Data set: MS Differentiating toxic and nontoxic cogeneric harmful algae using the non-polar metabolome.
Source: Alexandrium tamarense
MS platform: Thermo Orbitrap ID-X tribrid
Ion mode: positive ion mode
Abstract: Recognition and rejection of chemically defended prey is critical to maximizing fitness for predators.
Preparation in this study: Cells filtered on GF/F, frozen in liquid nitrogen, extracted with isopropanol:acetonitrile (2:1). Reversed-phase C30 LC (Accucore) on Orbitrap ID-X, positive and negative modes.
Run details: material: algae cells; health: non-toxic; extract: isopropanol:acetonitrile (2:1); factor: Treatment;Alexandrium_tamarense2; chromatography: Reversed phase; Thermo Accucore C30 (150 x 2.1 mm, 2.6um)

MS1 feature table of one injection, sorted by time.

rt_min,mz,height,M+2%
0.13,800.604,8.0e5,13
0.74,245.113,2.5e6,-
0.74,202.180,2.2e6,-
0.74,151.035,2.2e6,85
0.74,371.227,2.1e6,-
0.74,170.066,1.9e6,14
0.74,614.385,1.8e6,-
0.74,174.149,1.8e6,-
0.74,680.424,1.6e6,-
0.74,658.411,1.5e6,-
0.74,702.438,1.3e6,-
0.74,252.144,1.2e6,-
0.74,166.086,1.1e6,-
0.74,555.354,8.3e5,-
0.74,194.118,7.6e5,-
0.74,533.005,7.5e5,-
0.74,1004.621,7.3e5,-
0.74,511.829,7.2e5,-
0.75,525.288,3.7e6,-
0.75,569.314,3.1e6,-
0.75,613.341,2.5e6,-
0.75,636.398,1.8e6,-
0.75,657.367,1.8e6,-
0.75,592.372,1.6e6,-
0.75,227.139,1.3e6,-
0.75,701.393,1.2e6,-
0.75,724.451,1.1e6,-
0.75,577.366,1.0e6,-
0.75,746.464,9.2e5,-
0.75,960.595,8.4e5,-
0.75,179.074,8.3e5,-
0.75,526.333,7.3e5,-
0.75,745.419,7.0e5,-
0.75,833.472,6.3e5,-
0.76,481.262,4.7e6,-
0.76,194.060,4.3e6,9
0.76,740.464,3.3e6,7
0.76,328.205,2.8e6,-
0.76,784.490,2.0e6,15
0.76,213.091,1.9e6,-
0.76,171.044,1.8e6,-
0.76,467.301,1.4e6,-
0.76,489.314,1.3e6,-
0.76,570.359,1.3e6,-
0.76,916.569,1.3e6,25
0.76,184.032,1.2e6,-
0.76,541.262,1.1e6,-
0.76,548.346,1.0e6,-
0.76,621.393,7.5e5,-
0.77,696.438,5.3e6,6
0.77,409.183,4.4e6,9
0.77,227.057,4.3e6,-
0.77,260.113,3.3e6,-
0.77,701.494,3.1e6,-
0.77,261.131,2.9e6,-
0.77,415.254,2.2e6,-
0.77,229.054,1.6e6,-
0.77,217.105,1.6e6,-
0.77,497.236,1.6e6,-
0.77,828.516,1.5e6,-
0.77,872.542,1.5e6,13
0.77,423.275,1.3e6,-
0.77,511.327,1.3e6,-
0.77,445.288,1.3e6,-
0.77,321.131,1.1e6,-
0.77,341.037,1.1e6,55
0.77,585.288,9.4e5,-
0.77,504.338,8.6e5,-
0.77,504.320,8.1e5,-
0.77,401.262,7.8e5,-
0.77,379.249,7.5e5,-
0.77,533.842,7.5e5,-
0.77,459.280,7.0e5,-
0.77,629.314,6.8e5,-
0.77,329.134,6.7e5,-
0.77,548.364,6.5e5,-
0.77,673.341,6.4e5,-
0.77,173.448,6.4e5,-
0.78,365.157,4.4e6,9
0.78,351.066,4.4e6,22
0.78,239.149,3.5e6,-
0.78,311.108,2.7e6,-
0.78,321.137,1.7e6,-
0.78,332.129,1.5e6,-
0.78,460.312,1.4e6,-
0.78,195.123,1.2e6,-
0.78,352.066,1.0e6,-
0.78,475.325,1.0e6,-
0.78,169.111,9.1e5,-
0.78,313.105,8.8e5,-
0.78,155.154,7.9e5,-
0.78,284.207,6.6e5,-
0.79,372.259,4.0e6,-
0.79,238.086,4.0e6,10
0.79,453.845,3.3e6,-
0.79,724.570,3.0e6,-
0.79,416.285,2.9e6,-
0.79,328.233,1.9e6,-
0.79,340.259,1.2e6,-
0.79,231.048,1.2e6,-
